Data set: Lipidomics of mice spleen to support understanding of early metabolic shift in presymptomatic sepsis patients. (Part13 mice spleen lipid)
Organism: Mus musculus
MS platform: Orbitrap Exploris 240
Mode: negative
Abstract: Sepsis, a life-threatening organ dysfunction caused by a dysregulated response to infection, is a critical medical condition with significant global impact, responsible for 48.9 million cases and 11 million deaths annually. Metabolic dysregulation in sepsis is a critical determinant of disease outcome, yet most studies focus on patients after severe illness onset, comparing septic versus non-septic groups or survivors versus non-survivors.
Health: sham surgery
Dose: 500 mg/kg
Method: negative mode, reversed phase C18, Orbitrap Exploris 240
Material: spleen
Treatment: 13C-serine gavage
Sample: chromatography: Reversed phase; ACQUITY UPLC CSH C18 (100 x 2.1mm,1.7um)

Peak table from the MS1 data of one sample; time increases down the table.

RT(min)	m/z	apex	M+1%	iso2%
14.45	241.056	1.4e6	-	-
14.45	1463.329	1.2e6	-	-
14.45	1100.273	1.0e6	99	67
14.45	965.194	9.7e5	92	83
14.45	1099.273	8.2e5	-	-
14.45	242.943	6.6e5	-	-
14.45	298.046	5.6e5	-	-
14.45	1396.574	5.6e5	120	-
14.45	1173.289	5.5e5	97	84
14.45	1298.220	5.0e5	-	-
14.45	1396.529	4.7e5	-	-
14.45	1193.232	4.7e5	54	-
14.45	1409.329	4.6e5	114	90
14.45	1025.249	4.4e5	75	81
14.45	1395.574	3.9e5	-	-
14.45	299.044	3.6e5	-	-
14.45	1264.140	3.4e5	-	-
14.45	876.146	3.3e5	-	-
14.45	803.196	2.4e5	67	-
14.45	1263.140	2.4e5	-	-
14.45	1443.236	2.2e5	-	-
14.45	1430.330	1.9e5	120	-
14.45	1358.281	1.8e5	-	-
14.45	650.868	1.7e5	-	-
14.47	1233.257	1.1e6	113	-
14.47	1421.345	7.1e5	112	-
14.47	203.087	7.1e5	-	-
14.47	1367.149	6.0e5	125	-
14.47	877.146	3.3e5	67	-
14.47	1254.216	3.1e5	-	-
14.47	514.893	2.9e5	-	-
14.47	1408.323	2.9e5	-	-
14.47	877.215	2.7e5	83	76
14.47	203.074	2.5e5	-	-
14.47	1382.219	2.0e5	-	-
14.48	1457.202	7.0e5	-	-
14.48	1341.263	6.0e5	58	31
14.48	1494.265	3.3e5	89	-
14.48	712.837	1.6e5	-	-
14.48	368.889	1.6e5	-	-
14.49	1476.206	1.2e6	89	81
14.49	1487.231	8.4e5	-	-
14.49	1484.235	5.6e5	113	-
14.49	1489.230	3.4e5	68	-
14.50	1474.208	6.1e5	131	-
14.54	1361.208	8.1e5	130	-
14.54	1384.109	3.7e5	78	66
14.54	1382.112	2.5e5	91	-
14.54	1374.081	1.6e5	101	79
14.55	1285.194	9.4e5	83	64
14.55	1283.194	5.9e5	123	-
14.55	1313.211	5.1e5	65	49
14.55	1306.204	2.0e5	-	-
14.55	1373.161	1.6e5	-	-
14.56	684.607	2.3e5	58	49
14.56	1451.264	2.0e5	-	-
14.57	694.635	7.2e5	53	25
14.57	1163.163	3.5e5	-	-
14.59	1332.172	4.8e5	85	83
14.59	1116.212	3.1e5	94	-
14.59	1347.190	1.9e5	-	-
14.59	1259.343	1.6e5	91	107
14.60	1342.192	9.9e5	98	91
14.60	1331.306	7.5e5	117	-
14.60	1341.194	6.8e5	-	-
14.60	1350.232	4.3e5	113	-
14.60	1330.172	2.4e5	119	-
14.60	1360.264	1.6e5	-	-
14.61	1340.197	4.8e5	-	-
14.61	1025.161	4.5e5	101	103
14.61	748.402	2.3e5	-	-
14.61	1427.339	2.3e5	63	39
14.61	1382.304	2.2e5	126	-
14.62	1098.201	1.1e6	-	-
14.62	1097.201	9.9e5	-	-
14.62	1100.200	6.7e5	-	-
14.62	1301.244	4.7e5	119	-
14.62	1223.228	3.4e5	121	-
14.62	1102.198	1.9e5	-	-
14.63	1225.226	5.3e5	80	58
14.66	680.620	9.6e5	59	18
14.66	670.591	2.4e5	62	33
14.67	378.918	5.4e5	-	-
14.67	288.936	3.3e5	-	-
14.67	1495.359	3.1e5	92	91
14.67	1471.562	2.7e5	-	-
14.67	1247.305	1.8e5	-	-
14.68	240.059	1.1e6	-	-
14.68	1174.289	1.0e6	96	67
14.68	1173.289	8.1e5	-	-
14.68	241.056	7.8e5	-	-
14.68	387.097	6.2e5	26	-
14.68	203.087	6.2e5	-	-
14.68	298.046	5.0e5	-	-
14.68	1483.342	4.1e5	108	93
14.68	1248.305	3.3e5	82	65
14.68	1472.120	3.1e5	98	-
14.68	1470.611	3.0e5	113	103
14.68	299.044	2.9e5	-	-
14.68	952.234	2.8e5	71	41
14.68	951.233	2.8e5	-	-
14.68	877.214	2.7e5	89	57
14.68	446.906	2.7e5	-	-
14.68	1099.273	2.6e5	107	99
14.68	1482.346	2.6e5	-	-
14.68	203.074	2.2e5	-	-
14.68	294.953	1.9e5	-	-
14.68	1025.254	1.7e5	62	50
14.69	1312.198	5.7e5	-	-
14.69	310.931	4.5e5	-	-
14.69	1235.148	3.2e5	108	-
14.71	743.139	1.2e6	-	-
14.71	745.137	7.5e5	53	26
14.72	744.139	9.0e5	-	-
14.74	1375.244	2.6e5	90	79
14.75	1298.171	3.1e5	61	47
14.75	1452.262	2.9e5	116	99
14.75	1499.158	2.4e5	-	-
14.75	1306.207	1.8e5	-	-
14.75	1431.114	1.7e5	-	-
14.76	1435.211	2.9e5	90	73
14.76	1433.212	1.7e5	122	-
14.76	1427.116	1.6e5	-	-
14.78	713.575	3.4e5	49	-
14.78	784.403	2.0e5	44	99
14.80	1173.289	3.8e5	104	-
14.80	219.845	1.8e5	-	-
14.83	1301.245	5.6e5	120	-
14.84	1097.201	1.1e6	106	106
14.84	1416.223	9.8e5	96	79
14.84	1414.225	5.9e5	116	-
14.84	1405.325	5.3e5	112	-
14.84	1223.227	4.4e5	104	-
14.84	1406.192	3.3e5	113	100
14.84	875.144	3.0e5	-	-
14.84	876.145	2.9e5	77	47
14.84	1313.209	2.9e5	69	46
14.84	803.105	2.8e5	79	74
14.84	1424.252	2.7e5	136	-
14.85	1176.179	5.7e5	-	-
14.86	1085.128	6.2e5	-	-
14.86	1368.149	5.9e5	98	-
14.86	1026.162	5.0e5	-	-
14.86	1088.127	4.1e5	55	31
14.86	1028.160	2.8e5	-	-
14.86	1456.320	1.7e5	101	81
14.86	1372.150	1.7e5	71	-
14.87	1440.192	5.7e5	-	-
14.87	1367.145	4.2e5	-	-
14.87	1277.101	3.8e5	-	-
14.87	1444.185	2.0e5	-	-
14.88	240.059	3.2e5	-	-
14.88	299.044	2.0e5	-	-
14.88	1026.251	1.9e5	86	42
14.88	1025.249	1.7e5	-	-
14.89	224.027	1.5e6	9	-
14.89	297.047	1.3e6	-	-
14.89	225.025	1.1e6	-	-
14.89	298.047	3.2e5	-	-
14.89	241.056	2.8e5	-	-
14.89	1490.283	2.5e5	-	-
14.89	951.233	2.2e5	91	72
14.89	1487.291	1.8e5	143	-
14.90	1337.268	1.4e6	125	-
14.91	1441.191	6.2e5	76	57
14.91	684.606	4.9e5	49	40
14.91	1439.193	4.0e5	-	-
14.92	711.625	2.3e5	53	-
14.95	1454.261	2.1e5	67	-
14.96	1452.263	2.3e5	-	-
14.97	1225.226	2.8e5	-	-
14.97	1241.277	1.8e5	113	-
14.97	219.845	1.7e5	-	-
14.97	1165.260	1.6e5	72	53
14.98	1304.243	2.9e5	51	27
14.98	461.116	2.7e5	39	25
14.98	1101.199	2.6e5	-	-
14.98	1252.240	2.2e5	66	46
14.98	1223.228	1.9e5	-	-
14.99	1381.223	2.2e5	95	57
15.00	1372.197	2.1e5	-	-
15.07	743.139	8.3e5	73	57
15.07	1489.287	3.0e5	-	-
15.07	1491.282	1.8e5	66	-
15.07	1487.289	1.7e5	-	-
15.08	313.078	1.2e6	22	14
15.08	224.027	9.0e5	8	-
15.08	297.047	8.9e5	-	-
15.08	225.025	7.4e5	-	-
15.08	1277.301	3.0e5	123	-
15.08	240.059	2.4e5	-	-
15.08	298.047	2.0e5	-	-
15.08	1321.330	1.8e5	108	-
15.08	241.056	1.7e5	-	-
15.08	1025.251	1.6e5	101	90
15.17	1471.960	5.0e5	93	-
15.18	1421.949	5.3e5	90	42
15.20	219.845	2.3e5	-	-
15.20	261.892	1.6e5	-	-
15.22	1469.946	6.6e5	96	-
